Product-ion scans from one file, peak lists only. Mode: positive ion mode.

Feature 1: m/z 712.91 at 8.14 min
m/z | intensity
--- | ---
207.90 | 23
369.02 | 25
370.03 | 37
527.08 | 54
542.96 | 23
596.17 | 38
693.26 | 87
694.29 | 100
695.26 | 93
696.20 | 33

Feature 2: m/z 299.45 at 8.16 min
m/z | intensity
--- | ---
135.92 | 100
136.99 | 21
208.97 | 14
210.93 | 30
252.96 | 14
254.00 | 20
270.97 | 35
280.05 | 29
280.98 | 71
282.02 | 41

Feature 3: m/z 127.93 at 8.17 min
m/z | intensity
--- | ---
80.99 | 8
81.95 | 20
83.01 | 13
84.05 | 6
85.01 | 6
86.09 | 8
98.84 | 13
100.03 | 8
108.91 | 100
109.94 | 16

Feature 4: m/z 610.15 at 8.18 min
m/z | intensity
--- | ---
266.97 | 17
324.89 | 65
364.98 | 18
478.08 | 16
495.10 | 14
566.15 | 16
591.14 | 80
592.12 | 100
593.17 | 32
599.67 | 14

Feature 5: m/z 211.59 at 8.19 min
m/z | intensity
--- | ---
70.00 | 20
86.05 | 31
109.98 | 18
155.05 | 15
165.97 | 57
168.93 | 17
183.01 | 100
184.11 | 28
192.99 | 60
193.98 | 39

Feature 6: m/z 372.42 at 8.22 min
m/z | intensity
--- | ---
117.95 | 19
146.99 | 10
191.99 | 15
240.07 | 8
254.05 | 100
255.07 | 9
281.08 | 11
353.08 | 11
354.08 | 15
355.06 | 11

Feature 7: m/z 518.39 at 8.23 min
m/z | intensity
--- | ---
174.92 | 22
175.98 | 27
337.00 | 19
371.13 | 20
386.06 | 20
387.10 | 20
401.17 | 24
499.10 | 75
500.11 | 100
501.11 | 37

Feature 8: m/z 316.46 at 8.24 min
m/z | intensity
--- | ---
115.97 | 21
128.98 | 43
147.02 | 43
184.93 | 24
226.95 | 33
297.03 | 23
298.04 | 100
298.99 | 52
299.99 | 26
307.26 | 23

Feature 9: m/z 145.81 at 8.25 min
m/z | intensity
--- | ---
72.06 | 12
75.09 | 6
84.93 | 7
85.96 | 13
86.92 | 9
103.96 | 7
117.97 | 100
126.90 | 23
127.96 | 34
129.01 | 41

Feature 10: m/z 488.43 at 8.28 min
m/z | intensity
--- | ---
261.04 | 21
341.11 | 20
355.05 | 21
356.07 | 19
357.03 | 35
359.08 | 19
373.11 | 20
469.19 | 66
470.15 | 100
471.12 | 68

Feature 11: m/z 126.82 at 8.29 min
m/z | intensity
--- | ---
80.94 | 4
83.94 | 4
84.92 | 17
99.03 | 6
107.91 | 100
108.92 | 41

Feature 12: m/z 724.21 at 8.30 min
m/z | intensity
--- | ---
495.10 | 11
595.23 | 18
608.26 | 13
610.25 | 11
679.19 | 22
680.33 | 15
687.30 | 11
705.15 | 100
706.15 | 77
707.27 | 24

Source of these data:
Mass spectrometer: LTQ FT
Study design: Bacterial extracts and colonies were analysed by direct infusion or nanoDESI tandem MS to demonstrate molecular networking for dereplication of known natural products. Eight bacterial samples with 14 known compounds were networked together.
Preparation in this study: Direct infusion of bacterial extracts or nanoDESI-MS/MS sampling from agar cultures on LTQ FT instrument.
Run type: medium control
Medium: ISP2 agar
Method: nanoDESI-MS/MS direct sampling
Study: Molecular networking as a dereplication strategy -Figure 4
MassIVE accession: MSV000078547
